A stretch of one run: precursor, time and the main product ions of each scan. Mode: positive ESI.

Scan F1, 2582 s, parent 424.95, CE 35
strong (>30%): 406.99 393.12 239.32 406.30 174.86 388.89 407.60 229.22 357.01 267.41 404.63
medium (5-30%): 293.27

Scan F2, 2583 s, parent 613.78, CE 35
strong (>30%): 595.35 455.26 613.76 582.26 612.07 604.83 543.50 353.23
medium (5-30%): 526.51 349.24 572.52 538.92 464.37 508.57

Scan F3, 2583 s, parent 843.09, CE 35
strong (>30%): 814.27 744.95 652.08 279.03

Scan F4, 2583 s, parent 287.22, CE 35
strong (>30%): 269.08
medium (5-30%): 245.91 165.16 270.11 225.07 273.01 229.10 276.99 199.19 242.44 240.93 215.10
weak (<5%): 257.49 183.11

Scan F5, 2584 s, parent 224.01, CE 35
strong (>30%): 182.97 207.19
medium (5-30%): 200.75 203.10
weak (<5%): 193.19 178.17 196.06 208.28 177.15 165.23 181.77 195.42

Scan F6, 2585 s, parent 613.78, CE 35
strong (>30%): 570.27 413.05 613.80 584.34 594.58 598.90 595.79 577.12 567.08 450.81
medium (5-30%): 565.79

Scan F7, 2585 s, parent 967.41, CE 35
strong (>30%): 865.16

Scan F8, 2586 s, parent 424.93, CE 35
strong (>30%): 407.15 399.39 406.23 378.29 357.01 396.37 402.16
medium (5-30%): 138.19 368.15 367.31 389.32 374.66 407.77 209.06

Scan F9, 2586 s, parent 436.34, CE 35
strong (>30%): 391.30 419.00 390.59
medium (5-30%): 319.40 167.19 316.10

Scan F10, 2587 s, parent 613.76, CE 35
strong (>30%): 596.04 356.89 496.04 525.99 515.02 568.17
medium (5-30%): 523.13 594.87 281.35 461.08 568.99 577.57

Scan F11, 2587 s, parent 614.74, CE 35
strong (>30%): 614.71 322.89 451.87 597.01 569.26 367.26 265.16 407.60
medium (5-30%): 309.05

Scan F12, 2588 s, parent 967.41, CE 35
strong (>30%): 930.65 948.58 925.93
medium (5-30%): 739.44 959.04

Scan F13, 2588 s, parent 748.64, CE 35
strong (>30%): 727.52 729.96 677.75 712.69 738.61
medium (5-30%): 559.18 535.69

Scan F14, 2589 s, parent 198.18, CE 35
strong (>30%): 96.94 110.92 180.18 157.01 114.21 95.17 82.86 163.10 121.19 179.54 110.06
medium (5-30%): 85.85 143.18 79.13

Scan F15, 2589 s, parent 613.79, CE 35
strong (>30%): 473.29 375.13 205.09 466.97 595.37 356.15
medium (5-30%): 567.12

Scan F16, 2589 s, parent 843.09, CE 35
strong (>30%): 784.86 444.94 839.51 749.74 825.06 779.70 563.44 470.08 827.63 823.96 220.58
medium (5-30%): 788.82 718.70

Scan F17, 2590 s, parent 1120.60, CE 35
strong (>30%): 1029.47 990.37 970.21

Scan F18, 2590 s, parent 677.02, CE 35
strong (>30%): 640.88
medium (5-30%): 636.22 631.12

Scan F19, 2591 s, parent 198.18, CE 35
strong (>30%): 156.92 111.05 92.97 97.00 83.03 99.95 127.87 180.13 144.65 81.02 163.27 113.99 68.88 78.89

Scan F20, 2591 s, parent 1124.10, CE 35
strong (>30%): 1115.38 1091.36 769.29

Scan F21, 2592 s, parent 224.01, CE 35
strong (>30%): 182.95 207.13
weak (<5%): 177.80 179.84 200.77 196.17 208.20 192.90 206.10 164.73

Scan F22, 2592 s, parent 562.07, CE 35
strong (>30%): 474.30 321.11 330.53 523.54 561.87 527.36 553.24 453.12 231.26 543.83
medium (5-30%): 427.15 456.19 522.82

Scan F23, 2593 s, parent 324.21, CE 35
strong (>30%): 268.10
weak (<5%): 212.08

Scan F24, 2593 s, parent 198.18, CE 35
strong (>30%): 82.98 97.05 121.07 181.26 86.00 69.00 152.25 162.07
medium (5-30%): 79.04 106.89 81.01 71.95 113.99 125.18

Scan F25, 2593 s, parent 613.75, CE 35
strong (>30%): 515.35 560.57 596.37
medium (5-30%): 469.81 595.18

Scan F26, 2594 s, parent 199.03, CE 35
strong (>30%): 157.83 181.00 83.08 97.01
medium (5-30%): 99.90 163.06 107.08 95.04 121.02 135.20 139.08 111.91 92.91 122.96

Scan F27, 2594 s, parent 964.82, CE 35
strong (>30%): 831.58 749.71 788.25
medium (5-30%): 836.84 500.86

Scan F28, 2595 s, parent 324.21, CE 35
strong (>30%): 268.25
weak (<5%): 212.01

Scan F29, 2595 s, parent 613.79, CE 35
strong (>30%): 567.84 316.16 613.75 596.40 595.62 459.39 569.52

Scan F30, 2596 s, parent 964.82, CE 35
strong (>30%): 938.34 906.46 928.22 584.48 790.36

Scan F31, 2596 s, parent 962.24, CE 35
strong (>30%): 779.22 710.60 962.33

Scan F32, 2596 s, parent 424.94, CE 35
strong (>30%): 406.58 412.08 407.40 384.15 365.57 388.83 211.16
medium (5-30%): 254.85 375.04 380.38 265.00 286.33 133.13

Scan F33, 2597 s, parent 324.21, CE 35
strong (>30%): 268.15
weak (<5%): 212.14

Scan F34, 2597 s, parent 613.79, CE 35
strong (>30%): 282.72 554.82 296.56 613.85

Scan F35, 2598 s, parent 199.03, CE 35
strong (>30%): 157.92 96.97 181.05
medium (5-30%): 120.82 138.88 80.99 100.11 79.13 82.90 163.10 126.05 171.09 69.04 123.87

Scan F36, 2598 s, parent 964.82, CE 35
strong (>30%): 483.09 941.48 946.74
medium (5-30%): 909.02 484.09

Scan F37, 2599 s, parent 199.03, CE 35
strong (>30%): 157.92 181.08 96.94 82.92 81.08
medium (5-30%): 135.13 163.12 125.08 111.07 180.29 141.03 94.94 106.86 68.89

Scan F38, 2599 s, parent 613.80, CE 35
strong (>30%): 423.37 357.21 358.48 513.81
medium (5-30%): 569.90 455.47

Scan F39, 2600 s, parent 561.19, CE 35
strong (>30%): 505.48 445.63 492.90
medium (5-30%): 543.07 490.84

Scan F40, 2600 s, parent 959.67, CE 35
strong (>30%): 930.43 957.56
medium (5-30%): 884.60

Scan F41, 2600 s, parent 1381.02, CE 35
strong (>30%): 1202.03 398.90

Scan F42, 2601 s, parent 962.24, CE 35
strong (>30%): 943.43

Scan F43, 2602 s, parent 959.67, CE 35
strong (>30%): 868.30 959.86 364.58
medium (5-30%): 921.85

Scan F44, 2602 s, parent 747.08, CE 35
strong (>30%): 685.13 671.11 746.80 643.71 674.09
medium (5-30%): 437.91

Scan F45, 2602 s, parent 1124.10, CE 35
strong (>30%): 1092.74 780.27
medium (5-30%): 763.79

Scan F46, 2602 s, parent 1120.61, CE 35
strong (>30%): 659.23 748.69

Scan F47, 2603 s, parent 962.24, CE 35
strong (>30%): 744.29 852.88

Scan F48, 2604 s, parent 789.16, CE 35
strong (>30%): 772.37 458.30
medium (5-30%): 746.57 520.90

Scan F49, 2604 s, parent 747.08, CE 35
strong (>30%): 696.38 471.14 320.78 619.01 705.64
medium (5-30%): 513.32

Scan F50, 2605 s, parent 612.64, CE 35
strong (>30%): 344.57 554.60 317.03
medium (5-30%): 571.18 537.56 577.45 256.19 594.97

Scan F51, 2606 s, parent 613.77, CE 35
strong (>30%): 549.48 614.12 415.41
medium (5-30%): 486.25 265.93

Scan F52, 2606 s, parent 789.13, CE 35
strong (>30%): 689.01 789.11 771.14 744.42 674.96 730.87 507.58 705.50
medium (5-30%): 690.14 663.04

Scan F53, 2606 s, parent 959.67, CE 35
strong (>30%): 945.03 438.05 916.23 904.91 408.53 903.23
medium (5-30%): 923.90

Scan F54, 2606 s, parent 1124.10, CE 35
strong (>30%): 1094.47 537.00 915.96

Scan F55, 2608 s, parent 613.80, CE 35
strong (>30%): 311.22 440.97 596.40

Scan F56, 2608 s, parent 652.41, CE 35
strong (>30%): 635.46
medium (5-30%): 485.56 309.23
weak (<5%): 221.08 352.47

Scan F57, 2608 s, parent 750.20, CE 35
strong (>30%): 742.09 750.49 605.50 543.20 732.80 707.60 714.41
medium (5-30%): 465.26 665.22

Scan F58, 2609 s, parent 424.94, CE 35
strong (>30%): 407.45 347.72 383.91 164.07
medium (5-30%): 378.97 149.30 406.24 155.16 365.26 364.28 398.19 177.03 389.41 189.23

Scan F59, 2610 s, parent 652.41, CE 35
strong (>30%): 635.26
medium (5-30%): 265.17
weak (<5%): 617.36 529.25 573.61 327.28 309.06 637.55 220.99

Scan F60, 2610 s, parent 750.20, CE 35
strong (>30%): 533.12 731.69 750.03 666.81 713.73 686.96 660.02 671.84
medium (5-30%): 719.15

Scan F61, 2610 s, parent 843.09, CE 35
strong (>30%): 824.99 834.37
medium (5-30%): 801.59

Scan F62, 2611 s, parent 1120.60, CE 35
strong (>30%): 777.96 654.99 989.89
medium (5-30%): 1097.50

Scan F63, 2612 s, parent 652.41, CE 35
strong (>30%): 635.39
medium (5-30%): 397.09 621.87 591.41
weak (<5%): 632.99 353.33 459.18 264.67

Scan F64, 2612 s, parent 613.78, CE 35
strong (>30%): 603.99 529.60 548.85 464.81 596.87 331.84
medium (5-30%): 455.18

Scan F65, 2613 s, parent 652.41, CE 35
strong (>30%): 636.39 635.36
medium (5-30%): 643.88 265.52 624.92 321.59 442.57 416.21 371.27 530.37
weak (<5%): 508.62 313.76 523.10 309.92

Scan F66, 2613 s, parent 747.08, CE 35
strong (>30%): 690.38 703.25
medium (5-30%): 480.40

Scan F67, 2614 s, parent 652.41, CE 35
strong (>30%): 636.35
medium (5-30%): 573.61 396.18 635.10 607.13 221.09
weak (<5%): 299.18 644.98 398.22 460.38 439.99 370.82 563.86 618.38

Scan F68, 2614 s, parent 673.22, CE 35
strong (>30%): 555.39

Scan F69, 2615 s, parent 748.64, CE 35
strong (>30%): 416.53 712.92 731.19 724.57 618.11 638.25 448.49 628.19
medium (5-30%): 599.39

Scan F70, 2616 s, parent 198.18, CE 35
strong (>30%): 82.96 96.92 120.96 186.56 81.09 180.08 72.06 156.19 93.13 134.99
medium (5-30%): 110.73 128.17 157.07 84.95

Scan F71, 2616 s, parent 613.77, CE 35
strong (>30%): 559.14 567.61 564.91 547.28 515.16 560.24 395.31 594.69
medium (5-30%): 309.44 605.04

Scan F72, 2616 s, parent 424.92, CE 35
strong (>30%): 397.05 375.31 406.73 236.82 407.42 266.91 225.14
medium (5-30%): 364.90 383.15 387.37 367.51 391.51 337.28

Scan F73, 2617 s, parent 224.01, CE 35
strong (>30%): 207.16 182.88
medium (5-30%): 178.26 123.94 135.93 193.02 200.75

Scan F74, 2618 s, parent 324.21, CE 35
strong (>30%): 268.21
weak (<5%): 212.26

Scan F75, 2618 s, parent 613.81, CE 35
strong (>30%): 603.95 499.26 428.63 357.39
medium (5-30%): 435.18 596.19

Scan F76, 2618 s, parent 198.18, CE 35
strong (>30%): 96.94 110.88 82.97 106.99 121.04 68.84 156.92 180.29
medium (5-30%): 72.00 78.95 94.90 99.94 189.13 81.02

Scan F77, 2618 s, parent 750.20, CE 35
strong (>30%): 422.52 730.65 732.44 673.62 750.33 697.75
medium (5-30%): 400.34

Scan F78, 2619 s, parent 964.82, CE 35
strong (>30%): 936.95
medium (5-30%): 876.93 363.03

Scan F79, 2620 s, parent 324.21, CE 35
strong (>30%): 268.16
weak (<5%): 212.09

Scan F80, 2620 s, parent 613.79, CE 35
strong (>30%): 567.76 596.46 415.10 594.76
medium (5-30%): 597.25

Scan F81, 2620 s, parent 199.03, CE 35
strong (>30%): 157.85 181.09 121.04
medium (5-30%): 82.95 97.06 93.01 68.88 135.02 163.03 106.88 127.93 94.87 81.98 126.16

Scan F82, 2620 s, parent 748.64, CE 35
strong (>30%): 677.52 731.79

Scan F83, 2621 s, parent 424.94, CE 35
strong (>30%): 407.14 388.97
medium (5-30%): 265.21 353.48 249.31 162.11 368.16

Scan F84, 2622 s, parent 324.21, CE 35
strong (>30%): 268.14
weak (<5%): 212.00

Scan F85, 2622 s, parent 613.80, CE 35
strong (>30%): 557.25 595.94 597.33 221.44 567.49
medium (5-30%): 265.34 571.88 548.29 524.47 568.17 455.02 357.36 595.15

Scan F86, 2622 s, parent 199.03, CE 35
strong (>30%): 157.86 181.02 82.81 110.97
medium (5-30%): 121.06 163.17 99.94 106.91 98.01 96.98 71.05 80.91 92.92 83.99

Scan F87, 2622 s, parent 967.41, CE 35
strong (>30%): 953.15
medium (5-30%): 308.56

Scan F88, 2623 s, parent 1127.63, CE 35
strong (>30%): 483.81 1104.90 1030.85
medium (5-30%): 1109.94 1059.83

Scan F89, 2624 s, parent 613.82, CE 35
strong (>30%): 594.91 549.81 186.72 568.23 448.47 397.01 551.19
medium (5-30%): 401.07 325.34 553.95 568.90 357.00 353.58 597.64

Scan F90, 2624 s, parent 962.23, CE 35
strong (>30%): 944.39 953.00 922.73 758.01 632.03 598.19 810.55 934.98

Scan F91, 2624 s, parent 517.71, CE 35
strong (>30%): 508.66 464.43 440.55 459.20
medium (5-30%): 483.12 340.80 481.56 463.43 471.09 461.20 472.14

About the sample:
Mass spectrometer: LTQ-FT (Thermo Fisher Scientific)
Run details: a blank or control run
Title: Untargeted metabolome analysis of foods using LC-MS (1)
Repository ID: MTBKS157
